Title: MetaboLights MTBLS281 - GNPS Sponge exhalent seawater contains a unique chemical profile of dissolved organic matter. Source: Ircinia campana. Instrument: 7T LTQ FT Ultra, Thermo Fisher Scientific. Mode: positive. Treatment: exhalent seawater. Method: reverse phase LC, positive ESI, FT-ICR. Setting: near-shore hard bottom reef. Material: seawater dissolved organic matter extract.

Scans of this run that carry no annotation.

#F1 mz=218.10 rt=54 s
84.012 40
126.068 180
138.068 57
156.023 52
158.026 36
159.105 47
160.068 40
167.984 999
172.136 87
173.192 45
174.099 42
176.044 129
176.954 267
185.995 494
189.208 32
189.959 121
191.013 24
200.029 657
200.868 125
203.102 21

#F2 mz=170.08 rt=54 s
59.932 21
81.980 45
83.042 24
84.007 21
88.105 25
98.062 26
99.924 25
108.991 22
109.884 263
111.011 104
112.005 78
113.927 26
124.095 162
125.023 76
126.034 70
127.989 958
129.093 58
138.023 68
139.991 40
142.018 165
152.013 999
152.956 123

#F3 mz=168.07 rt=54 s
98.044 37
107.997 46
109.003 22
112.067 46
121.997 44
123.998 111
124.943 22
126.013 999
126.886 41
137.980 68
140.040 96
149.883 503
151.104 102

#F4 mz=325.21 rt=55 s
254.886 20
268.130 186
269.127 999
279.142 50
283.993 28
289.177 43
306.990 162

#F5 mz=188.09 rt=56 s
59.901 38
83.872 31
89.892 21
101.087 26
108.050 24
110.972 64
115.982 24
124.990 23
125.910 358
128.007 128
128.952 41
132.015 47
133.847 54
141.889 442
143.965 107
145.040 44
145.983 152
146.852 76
151.938 86
155.104 40
156.067 181
158.111 29
160.086 132
169.956 999
170.997 350

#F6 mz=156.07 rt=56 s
85.948 27
95.999 104
97.052 42
99.981 24
109.974 223
111.001 53
112.006 26
113.903 999
123.996 32
127.960 237
128.972 29
137.988 720
138.906 105

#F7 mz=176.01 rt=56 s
59.088 21
72.002 29
88.875 101
93.963 63
95.035 42
100.042 36
102.020 62
106.085 28
108.970 51
117.136 69
119.146 39
119.928 26
129.076 96
129.895 340
131.146 145
131.993 52
133.064 161
134.000 315
134.873 264
139.976 46
144.021 137
145.919 120
147.171 56
148.092 178
154.862 88
157.049 27
158.020 999
159.028 315
161.081 132

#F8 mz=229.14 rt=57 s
110.937 41
128.927 256
140.962 31
146.942 231
150.978 21
154.980 29
167.162 28
169.038 39
170.044 23
183.123 99
187.021 54
187.965 54
193.113 133
196.979 31
201.161 76
208.873 25
211.006 999
211.938 31

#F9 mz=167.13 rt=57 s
85.008 28
94.943 27
104.902 26
106.936 66
108.998 48
110.980 999
120.934 123
122.882 27
123.977 53
124.916 775
125.856 355
138.073 24
138.916 138
140.013 215
149.021 503
149.956 182

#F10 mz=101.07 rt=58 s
55.015 62
56.033 42
58.911 410
72.899 200
74.010 215
82.885 999
83.894 169

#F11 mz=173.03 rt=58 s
89.027 21
112.997 50
127.015 52
129.128 23
130.047 25
131.897 999
141.035 31
145.020 40
149.959 35
154.939 252
156.027 37

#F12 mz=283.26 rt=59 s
94.920 35
108.892 21
137.176 38
167.160 50
170.906 48
181.150 35
194.144 49
195.019 28
197.183 53
206.208 32
209.120 71
210.976 48
212.197 24
213.227 25
223.171 78
227.038 23
234.986 25
237.208 74
239.162 28
240.062 34
241.055 43
241.856 29
247.038 371
251.048 42
255.202 94
265.087 999
266.059 151

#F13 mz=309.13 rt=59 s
173.191 36
176.914 62
209.074 24
231.265 32
233.088 27
234.086 38
235.928 25
245.172 82
249.145 38
250.053 59
251.089 65
253.210 45
263.127 167
264.298 26
265.169 41
266.149 27
267.912 108
273.024 75
281.185 147
291.037 999
292.108 51

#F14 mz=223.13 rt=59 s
97.091 34
123.078 23
138.113 24
138.910 43
145.177 35
149.065 67
152.163 22
152.981 44
159.154 22
161.024 45
164.115 30
165.128 102
167.037 95
177.053 564
177.962 32
179.202 103
180.066 20
181.043 105
181.901 69
186.934 61
191.106 88
195.127 165
205.058 999
206.015 93
207.162 63

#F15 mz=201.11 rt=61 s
110.881 94
127.076 51
128.986 461
140.975 91
146.991 41
155.089 89
156.164 23
157.013 37
159.006 90
159.959 192
165.023 80
169.119 62
173.095 261
174.104 27
182.984 999
183.910 34

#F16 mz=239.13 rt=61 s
133.039 26
134.826 34
137.142 40
141.143 39
149.162 37
152.179 21
161.151 37
163.047 30
168.996 20
174.941 39
179.177 90
179.926 31
181.204 77
183.142 47
185.146 29
193.073 284
194.951 27
196.123 50
196.987 162
197.834 30
203.149 105
206.902 86
208.993 61
211.070 228
221.036 999
222.028 29

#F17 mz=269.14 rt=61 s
95.044 38
127.064 26
137.144 27
150.984 25
153.184 21
155.189 21
162.902 36
163.969 21
167.086 23
185.001 39
186.937 57
191.174 28
205.179 46
207.255 21
210.197 49
211.139 51
213.138 31
215.222 92
223.151 103
225.156 29
227.049 79
228.152 86
233.114 262
237.254 73
241.008 121
242.082 22
251.028 999
253.127 59

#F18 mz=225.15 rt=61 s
95.088 22
99.028 22
111.041 65
123.139 46
124.956 21
126.914 39
134.957 20
136.891 47
147.182 68
149.068 57
151.136 33
153.085 28
161.083 21
165.014 214
165.957 27
167.104 45
168.960 61
177.019 36
179.063 162
180.066 29
181.136 80
182.161 26
183.020 103
184.028 102
188.996 122
193.103 79
197.146 224
197.993 32
207.046 999
208.062 109

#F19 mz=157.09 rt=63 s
81.027 27
83.046 36
95.052 25
96.954 106
98.871 57
110.956 140
113.081 57
113.982 40
114.944 136
121.070 87
124.932 43
128.976 93
138.950 999
140.041 66
142.080 22

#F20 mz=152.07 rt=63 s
70.046 38
96.035 147
106.062 34
107.964 46
109.007 73
109.927 999
111.068 271
112.021 77
123.924 425
124.931 140
133.985 428
134.974 286

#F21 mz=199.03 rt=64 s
66.904 54
68.997 217
70.960 76
72.005 68
78.982 83
80.986 277
82.946 358
84.086 72
84.906 50
85.968 107
92.921 213
94.916 189
95.992 67
96.981 384
98.993 53
99.925 88
107.036 250
109.067 77
111.010 175
113.937 152
120.924 223
123.082 58
124.948 138
128.027 56
135.035 97
138.074 55
139.052 98
152.973 101
156.143 41
156.922 84
157.874 897
163.200 282
171.044 118
180.144 77
181.045 999
181.955 80

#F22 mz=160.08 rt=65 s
71.898 31
82.004 62
88.092 40
90.038 42
97.944 60
99.092 37
99.902 106
102.071 25
108.948 23
113.963 160
114.968 101
118.955 144
124.092 35
125.054 22
128.035 442
131.863 57
141.992 999
142.978 402

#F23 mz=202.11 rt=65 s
70.945 27
80.087 20
84.084 35
108.907 36
112.022 73
112.936 32
113.998 27
118.110 24
121.093 25
124.087 42
125.010 73
125.999 280
126.866 34
128.120 100
128.956 123
129.897 341
137.878 91
140.075 62
142.046 453
143.039 88
147.022 35
153.956 78
156.047 197
158.075 111
159.967 261
160.975 481
166.039 181
170.079 334
173.167 31
174.091 415
175.015 33
178.842 28
183.937 999
185.066 428
189.785 35
192.991 59

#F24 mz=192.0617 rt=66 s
118.872 115
123.881 20
136.078 30
145.942 54
147.918 62
148.897 38
149.947 313
150.911 999
156.067 174
162.988 22
163.941 247
172.080 48
174.105 356
175.046 63
177.133 30
180.147 105
182.913 21

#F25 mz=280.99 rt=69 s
157.027 26
207.055 22
221.079 24
225.112 20
235.029 188
236.223 26
237.092 78
239.865 999
245.222 35
252.200 35
253.025 83
257.007 40
262.046 51
263.033 312

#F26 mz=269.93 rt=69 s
223.144 148
223.861 999
226.977 48
227.972 34
228.872 256
240.992 36
241.849 95
246.963 29
251.134 78
252.016 58

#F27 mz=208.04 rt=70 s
97.902 27
110.075 46
113.000 25
116.087 23
122.030 35
123.125 43
130.059 24
135.994 56
136.889 124
138.130 37
140.047 31
147.986 35
149.094 51
152.142 35
161.065 41
162.068 209
162.999 74
164.090 349
164.900 264
166.112 226
166.905 970
167.848 32
171.881 54
176.022 82
180.084 190
180.865 99
184.991 202
187.065 51
188.955 206
189.994 999
190.984 32
192.137 48
196.252 145
197.011 30
199.156 83
205.951 24

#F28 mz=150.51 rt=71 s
109.869 999
131.833 134

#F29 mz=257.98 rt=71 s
198.807 125
211.092 38
211.986 52
214.105 33
214.977 53
215.923 87
216.904 999
227.139 27
237.868 23
239.245 141
239.917 211

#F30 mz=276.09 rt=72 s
191.219 24
203.982 22
216.945 30
230.092 81
231.014 21
232.033 60
232.879 88
233.919 58
234.797 999
247.929 52
248.882 25
252.753 173
254.774 31
257.956 249
266.918 52

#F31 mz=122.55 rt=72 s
78.975 28
81.983 999
93.916 107
94.925 45
95.901 20
101.895 795
105.003 79
110.900 260
113.058 62

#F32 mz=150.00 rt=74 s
105.008 25
108.146 64
121.867 214
128.871 999
130.031 25
132.035 361

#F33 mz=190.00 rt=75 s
59.914 156
97.097 77
102.006 46
108.129 51
108.962 60
119.140 33
125.943 41
128.163 154
129.036 54
130.930 272
132.877 27
134.164 65
135.965 34
140.056 29
144.103 355
146.143 189
146.926 326
148.107 189
149.060 999
154.077 156
158.105 61
159.937 294
161.055 179
162.142 619
163.201 49
167.071 244
168.970 343
172.112 759
173.020 482

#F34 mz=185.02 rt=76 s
66.990 27
85.095 61
111.007 66
112.085 35
120.898 24
124.998 87
127.112 55
135.020 35
136.973 35
138.908 243
140.947 252
142.085 29
143.059 110
143.870 999
149.082 273
153.105 37
156.188 39
157.127 85
158.091 91
162.170 68
164.007 183
165.967 50
167.070 671
168.014 122
173.114 29

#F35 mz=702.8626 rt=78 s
362.721 43
430.770 462
498.725 135
566.677 999
634.612 408

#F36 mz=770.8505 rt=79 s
362.777 32
430.728 112
498.706 261
566.657 260
634.561 999
702.600 778

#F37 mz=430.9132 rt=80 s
226.906 147
294.833 130
362.708 999

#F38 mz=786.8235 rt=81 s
446.686 104
498.795 32
514.653 309
566.554 51
582.622 252
634.604 48
650.506 999
702.498 124
718.522 649

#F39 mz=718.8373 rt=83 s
430.852 48
446.748 380
514.698 117
566.649 55
582.595 999
583.117 21
634.630 33
650.623 357
672.600 27
700.848 23

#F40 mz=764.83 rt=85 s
492.056 26
492.725 229
560.719 141
628.590 999
629.096 40
663.648 30
677.338 39
696.607 441
699.951 32
709.622 39
716.230 25
717.205 21
718.108 24
718.675 52
731.820 25
732.810 76
743.425 21
746.210 39
746.741 48
